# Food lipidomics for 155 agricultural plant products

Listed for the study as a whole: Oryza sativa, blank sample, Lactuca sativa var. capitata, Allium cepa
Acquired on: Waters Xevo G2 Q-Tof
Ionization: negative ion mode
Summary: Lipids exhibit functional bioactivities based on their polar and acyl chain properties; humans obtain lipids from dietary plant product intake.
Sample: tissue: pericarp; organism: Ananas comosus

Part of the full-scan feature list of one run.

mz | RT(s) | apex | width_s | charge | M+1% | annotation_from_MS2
1090.724 | 349 | 1.2e3 | 5 | 1 | 56 |
872.636 | 349 | 1.4e3 | 6 | - | - |
557.456 | 349 | 1.9e3 | 5 | 1 | 36 |
886.697 | 349 | 8.6e2 | 1 | - | - |
671.461 | 350 | 1.7e3 | 5 | - | - |
133.015 | 350 | 1.3e3 | 4 | - | - |
741.587 | 351 | 3.5e3 | 9 | - | - |
178.842 | 351 | 2.7e3 | 31 | - | - |
758.581 | 351 | 8.7e2 | 4 | - | - |
683.640 | 351 | 1.3e3 | 6 | 1 | 28 |
669.452 | 351 | 9.4e2 | 4 | - | - |
742.593 | 351 | 1.9e3 | 7 | 1 | 40 |
1079.737 | 351 | 1.3e3 | 4 | 1 | 68 |
871.629 | 351 | 1.1e3 | 4 | - | - |
176.844 | 352 | 1.7e3 | 21 | - | - |
728.640 | 352 | 6.6e3 | 4 | 1 | 43 |
745.632 | 352 | 4.4e3 | 5 | 1 | 46 |
718.611 | 352 | 4.1e3 | 5 | 1 | 53 |
842.618 | 352 | 3.1e3 | 5 | 1 | 64 |
719.612 | 352 | 1.9e3 | 5 | - | - |
682.635 | 353 | 3.4e3 | 5 | - | - |
697.483 | 354 | 1.2e3 | 6 | - | - |
527.447 | 355 | 1.2e4 | 5 | 1 | 34 |
1027.747 | 356 | 2.3e3 | 5 | - | - |
762.640 | 356 | 1.8e3 | 5 | 1 | 55 |
899.699 | 356 | 1.7e3 | 4 | - | - |
772.669 | 356 | 1.4e3 | 5 | 1 | 43 |
726.662 | 356 | 2.3e3 | 4 | 1 | 50 |
789.658 | 356 | 1.5e3 | 5 | - | - |
888.665 | 356 | 1.3e3 | 5 | 1 | 75 |
915.688 | 356 | 8.8e2 | 4 | 1 | 92 |
873.650 | 357 | 1.4e3 | 3 | - | - |
918.737 | 357 | 1.1e3 | 4 | 1 | 37 |
886.651 | 357 | 9.2e2 | 9 | - | - |
887.650 | 357 | 9.2e2 | 5 | - | - |
133.012 | 357 | 9.0e2 | 3 | - | - |
1028.751 | 358 | 1.2e3 | 7 | 1 | 50 |
883.666 | 358 | 3.8e3 | 5 | 1 | 74 |
601.485 | 359 | 1.1e4 | 5 | 1 | 45 |
922.714 | 360 | 1.1e3 | 5 | - | - |
930.724 | 360 | 9.2e2 | 4 | 1 | 55 |
555.445 | 360 | 6.4e3 | 6 | 1 | 50 |
845.650 | 361 | 2.4e3 | 5 | 1 | 57 |
1077.727 | 361 | 1.0e3 | 3 | 1 | 65 |
1087.755 | 362 | 2.2e3 | 3 | 1 | 64 |
1087.743 | 363 | 1.9e3 | 6 | - | - |
857.647 | 363 | 1.2e3 | 5 | 1 | 54 |
826.632 | 364 | 8.2e3 | 7 | 1 | 57 | PE 42:2, C47H90NO8P [M-H]-
1076.752 | 365 | 9.5e2 | 4 | 1 | 91 |
838.639 | 365 | 8.9e2 | 4 | - | - |
695.466 | 365 | 1.3e3 | 8 | - | - |
1075.759 | 366 | 1.2e3 | 5 | - | - |
714.661 | 366 | 9.5e2 | 3 | - | - |
197.808 | 366 | 8.4e2 | 2 | - | - |
702.620 | 366 | 1.9e3 | 5 | 1 | 38 |
857.640 | 366 | 1.2e3 | 4 | 1 | 46 |
759.649 | 367 | 1.8e3 | 6 | 1 | 51 |
669.456 | 367 | 1.0e3 | 3 | - | - |
696.657 | 367 | 2.0e3 | 2 | - | - |
666.641 | 367 | 9.6e2 | 2 | - | - |
712.647 | 367 | 6.3e3 | 5 | 1 | 52 | C43H86NO6-
742.658 | 367 | 3.7e3 | 4 | - | - |
869.561 | 367 | 2.9e3 | 7 | 1 | 65 |
856.633 | 367 | 1.2e3 | 5 | - | - |
732.627 | 368 | 2.2e3 | 4 | 1 | 50 |
743.655 | 368 | 1.8e3 | 4 | 1 | 24 |
697.480 | 368 | 1.1e3 | 8 | - | - |
871.569 | 368 | 9.8e2 | 5 | - | - |
714.649 | 369 | 1.1e3 | 4 | - | - |
764.610 | 369 | 1.6e3 | 4 | 1 | 64 |
109.041 | 369 | 9.3e2 | 6 | - | - |
1003.745 | 370 | 4.3e3 | 5 | 1 | 72 |
541.464 | 370 | 2.5e3 | 4 | 1 | 39 |
859.667 | 371 | 8.9e3 | 5 | 1 | 55 |
849.638 | 371 | 1.8e3 | 4 | 1 | 49 |
1029.761 | 372 | 5.3e3 | 6 | 1 | 77 |
178.841 | 373 | 1.9e3 | 11 | - | - |
1118.757 | 375 | 1.1e3 | 4 | - | - |
1102.770 | 375 | 2.2e3 | 4 | 1 | 45 |
903.660 | 375 | 8.6e2 | 1 | - | - |
1091.733 | 375 | 9.9e2 | 3 | 1 | 80 |
1101.767 | 376 | 3.0e3 | 4 | - | - |
841.649 | 376 | 1.3e3 | 3 | - | - |
1091.745 | 376 | 1.0e3 | 3 | 1 | 80 |
176.842 | 377 | 1.5e3 | 1 | - | - |
180.839 | 377 | 1.2e3 | 6 | - | - |
569.460 | 377 | 1.7e3 | 4 | 1 | 58 |
840.645 | 377 | 2.8e3 | 8 | - | - |
875.651 | 377 | 1.0e3 | 4 | - | - |
840.652 | 377 | 3.0e3 | 4 | 1 | 74 |
885.682 | 378 | 3.5e3 | 5 | 1 | 65 |
178.843 | 378 | 2.0e3 | 2 | - | - |
109.041 | 378 | 1.2e3 | 6 | - | - |
180.841 | 378 | 9.0e2 | 14 | - | - |
1089.766 | 379 | 1.1e3 | 2 | 1 | 41 |
451.452 | 379 | 5.1e3 | 4 | 1 | 23 |
1057.752 | 379 | 1.0e3 | 2 | - | - |
841.646 | 380 | 1.7e3 | 5 | - | - |
176.844 | 380 | 1.5e3 | 16 | - | - |
1057.767 | 380 | 8.8e2 | 4 | - | - |
743.654 | 381 | 1.3e3 | 2 | - | - |
711.666 | 381 | 1.0e3 | 2 | - | - |
746.642 | 381 | 2.6e3 | 4 | - | - |
828.651 | 381 | 1.7e3 | 3 | 1 | 62 |
828.643 | 382 | 2.3e3 | 5 | - | - |
773.662 | 382 | 2.2e3 | 4 | 1 | 53 |
870.643 | 382 | 1.6e3 | 5 | 1 | 73 |
699.501 | 382 | 1.1e3 | 4 | - | - |
871.659 | 382 | 9.4e2 | 3 | - | - |
756.670 | 382 | 4.0e3 | 4 | 1 | 46 |
743.648 | 382 | 1.7e3 | 3 | 1 | 57 |
180.838 | 382 | 1.5e3 | 7 | - | - |
710.667 | 382 | 1.3e3 | 4 | - | - |
748.646 | 382 | 1.2e3 | 4 | - | - |
726.660 | 382 | 4.7e3 | 3 | 1 | 42 |
716.633 | 383 | 1.4e3 | 3 | - | - |
133.013 | 383 | 8.8e2 | 7 | - | - |
1005.760 | 385 | 1.5e4 | 6 | 1 | 77 |
1103.724 | 385 | 9.1e2 | 4 | 1 | 37 |
555.479 | 386 | 1.7e4 | 6 | 1 | 44 |
1105.699 | 386 | 9.5e2 | 6 | - | - |
1068.757 | 386 | 9.5e2 | 7 | 1 | 60 |
699.497 | 387 | 1.1e3 | 15 | - | - |
1033.797 | 388 | 1.5e3 | 4 | - | - |
669.442 | 388 | 8.7e2 | 9 | - | - |
1031.777 | 389 | 4.5e3 | 5 | 1 | 76 |
1033.781 | 390 | 1.2e3 | 6 | 1 | 41 |
673.480 | 391 | 1.2e3 | 10 | - | - |
180.839 | 392 | 9.4e2 | 4 | - | - |
583.473 | 392 | 7.0e3 | 5 | 1 | 41 |
1032.796 | 393 | 1.4e3 | 3 | - | - |
669.451 | 393 | 1.3e3 | 1 | - | - |
740.673 | 395 | 3.1e3 | 2 | - | - |
854.660 | 396 | 1.4e3 | 9 | - | - |
320.720 | 396 | 1.2e3 | 1 | - | - |
741.677 | 396 | 1.8e3 | 4 | - | - |
842.659 | 396 | 9.6e2 | 4 | - | - |
730.647 | 397 | 1.3e3 | 3 | 1 | 36 |
757.666 | 397 | 1.3e3 | 5 | - | - |
672.468 | 397 | 1.0e3 | 4 | - | - |
740.679 | 397 | 2.7e3 | 4 | - | - |
888.704 | 398 | 1.4e3 | 5 | - | - |
1019.773 | 398 | 1.5e3 | 4 | 1 | 63 |
887.695 | 399 | 1.8e3 | 5 | - | - |
570.499 | 400 | 1.1e3 | 1 | - | - |
158.975 | 401 | 1.7e3 | 10 | - | - |
569.493 | 401 | 2.8e3 | 5 | - | - |
1009.784 | 401 | 1.4e3 | 4 | 1 | 43 |
1007.778 | 402 | 5.1e3 | 5 | 1 | 71 |
570.496 | 402 | 1.0e3 | 3 | - | - |
1129.790 | 403 | 8.6e2 | 2 | - | - |
695.462 | 403 | 1.1e3 | 7 | - | - |
848.599 | 405 | 1.2e3 | 5 | 1 | 72 |
1033.792 | 409 | 6.8e3 | 4 | 1 | 63 |
109.040 | 410 | 9.6e2 | 10 | - | - |
699.496 | 410 | 1.3e3 | 9 | - | - |
299.201 | 410 | 1.2e3 | 3 | - | - |
697.478 | 410 | 1.1e3 | 4 | - | - |
158.974 | 411 | 1.7e3 | 7 | - | - |
479.484 | 412 | 2.3e3 | 4 | - | - |
862.619 | 414 | 9.0e2 | 4 | - | - |
583.510 | 417 | 1.5e4 | 6 | 1 | 44 | C39H67O3-
1447.968 | 418 | 1.5e3 | 5 | - | - |
133.013 | 421 | 8.8e2 | 3 | - | - |
178.842 | 421 | 2.7e3 | 89 | - | - |
671.467 | 421 | 1.9e3 | 33 | 1 | 29 |
176.843 | 423 | 1.6e3 | 31 | - | - |
699.493 | 423 | 1.1e3 | 4 | - | - |
697.484 | 423 | 9.8e2 | 12 | - | - |
1447.971 | 424 | 9.1e2 | 4 | 1 | 83 |
180.839 | 425 | 1.4e3 | 11 | - | - |
671.464 | 426 | 1.2e3 | 2 | - | - |
673.480 | 429 | 1.2e3 | 12 | - | - |
299.199 | 430 | 1.0e3 | 3 | - | - |
795.626 | 430 | 9.4e2 | 5 | - | - |
597.528 | 431 | 1.8e3 | 4 | - | - |
697.478 | 431 | 9.9e2 | 7 | - | - |
695.466 | 432 | 9.3e2 | 9 | - | - |
671.466 | 433 | 1.5e3 | 23 | - | - |
699.494 | 435 | 9.2e2 | 2 | - | - |
695.482 | 439 | 8.4e2 | 2 | 1 | 30 |
673.481 | 440 | 1.1e3 | 8 | 1 | 31 |
100.933 | 440 | 2.3e3 | 19 | - | - |
697.480 | 440 | 8.5e2 | 6 | - | - |
507.513 | 442 | 1.3e3 | 4 | - | - |
612.545 | 444 | 3.4e3 | 5 | - | - |
178.844 | 444 | 2.1e3 | 5 | - | - |
673.476 | 444 | 1.2e3 | 10 | - | - |
180.841 | 445 | 1.0e3 | 19 | - | - |
611.540 | 446 | 8.6e3 | 6 | - | - |
673.486 | 447 | 1.3e3 | 4 | - | - |
699.498 | 448 | 8.7e2 | 9 | - | - |
176.844 | 451 | 1.6e3 | 17 | - | - |
673.484 | 454 | 1.0e3 | 2 | - | - |
671.466 | 456 | 1.3e3 | 9 | - | - |
673.482 | 457 | 8.8e2 | 6 | - | - |
158.975 | 459 | 1.9e3 | 10 | - | - |
697.484 | 460 | 1.0e3 | 10 | - | - |
695.469 | 460 | 8.7e2 | 4 | - | - |
195.813 | 461 | 8.6e2 | 2 | - | - |
695.456 | 462 | 1.1e3 | 2 | - | - |
197.809 | 463 | 9.7e2 | 3 | - | - |
299.201 | 465 | 1.3e3 | 15 | - | - |
673.481 | 466 | 1.0e3 | 5 | - | - |
299.205 | 469 | 1.0e3 | 3 | - | - |
695.467 | 469 | 9.3e2 | 3 | - | - |
671.463 | 469 | 1.1e3 | 4 | - | - |
180.840 | 470 | 1.3e3 | 16 | - | - |
561.559 | 470 | 9.8e2 | 4 | - | - |
750.630 | 470 | 1.1e3 | 3 | - | - |
671.465 | 471 | 1.3e3 | 6 | - | - |
535.544 | 471 | 9.4e2 | 3 | - | - |
748.618 | 472 | 6.4e3 | 6 | 1 | 62 |
639.572 | 472 | 2.4e3 | 4 | 1 | 54 |
197.809 | 473 | 1.0e3 | 2 | - | - |
299.200 | 478 | 8.6e2 | 5 | - | - |
673.481 | 478 | 8.4e2 | 10 | - | - |
972.795 | 478 | 1.5e3 | 5 | 1 | 31 |
697.481 | 479 | 9.6e2 | 3 | - | - |
971.790 | 479 | 2.2e3 | 6 | - | - |
178.842 | 484 | 2.6e3 | 22 | - | - |
671.466 | 484 | 1.2e3 | 13 | - | - |
695.460 | 485 | 8.8e2 | 2 | - | - |
158.975 | 486 | 1.5e3 | 7 | - | - |
706.681 | 486 | 1.1e3 | 2 | - | - |
697.485 | 488 | 1.0e3 | 4 | 1 | 42 |
705.677 | 488 | 1.8e3 | 4 | - | - |
158.979 | 493 | 1.3e3 | 3 | - | - |
299.203 | 494 | 8.6e2 | 2 | - | - |
176.843 | 496 | 2.0e3 | 15 | - | - |
197.810 | 496 | 1.1e3 | 5 | - | - |
951.784 | 504 | 1.6e3 | 6 | - | - |
299.199 | 505 | 1.1e3 | 2 | - | - |
673.477 | 505 | 8.5e2 | 8 | - | - |
158.977 | 506 | 1.5e3 | 14 | - | - |
671.463 | 506 | 1.3e3 | 1 | 1 | 35 |
180.841 | 508 | 1.3e3 | 6 | - | - |
158.976 | 509 | 1.5e3 | 4 | - | - |
195.811 | 511 | 8.8e2 | 3 | - | - |
695.468 | 512 | 9.5e2 | 2 | - | - |
671.475 | 512 | 1.0e3 | 2 | - | - |
144.881 | 512 | 9.6e2 | 1 | - | - |
197.808 | 513 | 1.0e3 | 10 | - | - |
158.975 | 513 | 1.7e3 | 8 | - | - |
109.042 | 514 | 9.8e2 | 3 | - | - |
109.041 | 516 | 1.2e3 | 2 | - | - |
671.461 | 516 | 1.2e3 | 9 | 1 | 61 |
673.481 | 517 | 9.5e2 | 4 | - | - |
299.204 | 519 | 8.6e2 | 7 | - | - |
158.977 | 520 | 1.4e3 | 2 | - | - |
158.975 | 523 | 1.1e3 | 2 | - | - |
180.840 | 524 | 1.8e3 | 8 | - | - |
158.975 | 527 | 1.7e3 | 5 | - | - |
979.817 | 528 | 1.5e3 | 7 | - | - |
133.014 | 529 | 9.1e2 | 1 | - | - |
980.817 | 530 | 1.3e3 | 4 | 1 | 33 |
180.839 | 531 | 1.3e3 | 5 | - | - |
176.844 | 532 | 1.9e3 | 28 | - | - |
180.842 | 536 | 1.2e3 | 3 | - | - |
669.443 | 542 | 9.8e2 | 3 | - | - |
109.039 | 543 | 9.4e2 | 2 | - | - |
180.840 | 545 | 1.4e3 | 6 | - | - |
671.477 | 548 | 9.0e2 | 3 | 1 | 44 |
178.842 | 548 | 2.9e3 | 27 | - | - |
299.199 | 548 | 8.6e2 | 4 | - | - |
671.467 | 550 | 9.6e2 | 5 | - | - |
695.475 | 551 | 1.0e3 | 5 | - | - |
109.041 | 551 | 1.0e3 | 4 | - | - |
671.471 | 556 | 8.5e2 | 3 | - | - |
176.843 | 559 | 1.7e3 | 12 | - | - |
176.844 | 562 | 1.7e3 | 18 | - | - |
299.204 | 563 | 8.8e2 | 5 | - | - |
146.967 | 567 | 8.9e2 | 2 | - | - |
109.041 | 569 | 1.0e3 | 7 | - | - |
158.977 | 571 | 1.2e3 | 2 | - | - |
322.712 | 572 | 8.8e2 | 3 | - | - |
180.843 | 576 | 1.1e3 | 3 | - | - |
180.839 | 577 | 1.3e3 | 4 | - | - |
176.845 | 578 | 1.4e3 | 2 | - | - |
299.201 | 578 | 9.9e2 | 5 | - | - |
180.840 | 580 | 1.2e3 | 7 | - | - |
299.202 | 580 | 9.3e2 | 4 | - | - |
671.467 | 580 | 1.0e3 | 23 | - | - |
158.975 | 581 | 1.5e3 | 15 | - | - |
109.039 | 581 | 1.2e3 | 2 | - | - |
673.480 | 581 | 9.0e2 | 3 | - | - |
176.843 | 583 | 2.4e3 | 5 | - | - |
671.462 | 586 | 9.0e2 | 2 | - | - |
299.198 | 587 | 8.6e2 | 1 | - | - |
299.201 | 591 | 1.1e3 | 7 | 1 | 11 |
180.840 | 594 | 1.2e3 | 18 | - | - |
178.842 | 594 | 3.1e3 | 50 | - | - |
158.974 | 604 | 1.4e3 | 12 | - | - |
180.839 | 605 | 1.5e3 | 5 | - | - |
176.842 | 606 | 1.7e3 | 3 | - | - |
100.933 | 607 | 1.5e3 | 9 | - | - |
158.976 | 608 | 1.1e3 | 3 | - | - |
299.198 | 608 | 1.0e3 | 3 | - | - |
695.459 | 610 | 9.4e2 | 1 | - | - |
299.202 | 613 | 8.4e2 | 3 | - | - |
671.475 | 613 | 1.2e3 | 3 | - | - |
299.201 | 614 | 9.2e2 | 10 | - | - |
158.976 | 615 | 9.6e2 | 4 | - | - |
320.716 | 616 | 1.0e3 | 1 | - | - |
671.460 | 617 | 8.8e2 | 2 | - | - |
671.469 | 618 | 9.2e2 | 3 | - | - |
109.040 | 619 | 1.0e3 | 5 | - | - |
100.930 | 630 | 8.9e2 | 5 | - | - |
109.038 | 630 | 9.9e2 | 4 | - | - |
158.974 | 631 | 1.4e3 | 9 | 1 | 13 |
109.041 | 631 | 1.2e3 | 2 | - | - |
180.840 | 633 | 1.6e3 | 10 | - | - |
100.933 | 633 | 1.5e3 | 3 | 1 | 12 |
195.812 | 633 | 9.1e2 | 2 | - | - |
100.931 | 637 | 1.0e3 | 3 | - | - |
176.843 | 640 | 2.2e3 | 48 | - | - |
144.883 | 643 | 9.0e2 | 2 | - | - |
158.976 | 648 | 1.8e3 | 8 | - | - |
299.203 | 654 | 9.1e2 | 11 | 1 | 27 |
180.840 | 656 | 1.3e3 | 16 | - | - |
109.040 | 657 | 1.3e3 | 2 | - | - |
176.846 | 663 | 1.4e3 | 2 | - | - |
100.934 | 665 | 1.2e3 | 13 | - | - |
158.975 | 669 | 1.4e3 | 13 | - | - |
322.715 | 679 | 9.9e2 | 2 | - | - |
299.203 | 683 | 1.2e3 | 3 | - | - |
109.042 | 685 | 9.6e2 | 6 | - | - |
673.476 | 692 | 9.1e2 | 2 | - | - |
299.206 | 694 | 9.9e2 | 2 | - | - |
180.841 | 694 | 1.6e3 | 7 | - | - |
109.041 | 699 | 9.3e2 | 4 | - | - |
100.934 | 701 | 1.6e3 | 2 | - | - |
219.843 | 703 | 9.9e2 | 1 | - | - |
671.464 | 710 | 8.4e2 | 7 | - | - |
322.712 | 713 | 1.1e3 | 1 | - | - |
299.206 | 718 | 9.2e2 | 1 | - | - |
158.978 | 720 | 9.9e2 | 2 | - | - |
299.204 | 721 | 8.4e2 | 2 | - | - |
299.199 | 721 | 1.0e3 | 2 | - | - |
176.844 | 723 | 2.5e3 | 13 | - | - |
158.977 | 724 | 8.5e2 | 5 | - | - |
299.200 | 724 | 9.4e2 | 1 | - | - |
180.840 | 728 | 1.3e3 | 23 | - | - |
158.976 | 729 | 1.1e3 | 5 | - | - |
180.839 | 739 | 1.5e3 | 3 | - | - |
158.975 | 741 | 1.3e3 | 14 | - | - |
299.202 | 742 | 9.0e2 | 9 | - | - |
109.039 | 745 | 1.3e3 | 2 | - | - |
219.847 | 747 | 9.3e2 | 2 | - | - |
180.841 | 749 | 1.3e3 | 14 | - | - |
158.976 | 753 | 1.5e3 | 3 | - | - |
180.840 | 757 | 1.4e3 | 8 | - | - |
695.465 | 762 | 1.0e3 | 2 | - | - |
180.842 | 763 | 1.2e3 | 5 | - | - |
671.470 | 764 | 1.3e3 | 7 | 1 | 27 |
180.839 | 769 | 1.1e3 | 5 | - | - |
180.842 | 770 | 1.3e3 | 3 | - | - |
109.041 | 773 | 1.3e3 | 1 | - | - |
219.845 | 773 | 1.3e3 | 9 | - | - |
671.463 | 774 | 1.2e3 | 9 | - | - |
178.842 | 776 | 3.5e3 | 26 | - | - |
176.843 | 778 | 2.3e3 | 22 | - | - |
669.456 | 782 | 1.1e3 | 2 | - | - |
180.840 | 783 | 1.8e3 | 21 | - | - |
109.040 | 783 | 1.0e3 | 8 | - | - |
176.844 | 790 | 1.7e3 | 23 | - | - |
180.838 | 792 | 1.3e3 | 3 | - | - |
219.847 | 796 | 1.1e3 | 2 | - | - |
180.841 | 804 | 1.3e3 | 9 | - | - |
109.041 | 807 | 9.6e2 | 1 | - | - |
178.840 | 813 | 2.0e3 | 2 | - | - |
180.841 | 823 | 1.1e3 | 13 | - | - |
221.845 | 831 | 9.4e2 | 3 | - | - |
219.846 | 844 | 1.2e3 | 9 | - | - |
180.841 | 847 | 1.1e3 | 2 | - | - |
322.712 | 847 | 9.4e2 | 3 | - | - |
219.843 | 850 | 2.0e3 | 2 | - | - |
197.812 | 853 | 1.0e3 | 3 | - | - |
219.846 | 855 | 1.1e3 | 14 | - | - |
221.843 | 865 | 9.1e2 | 3 | - | - |
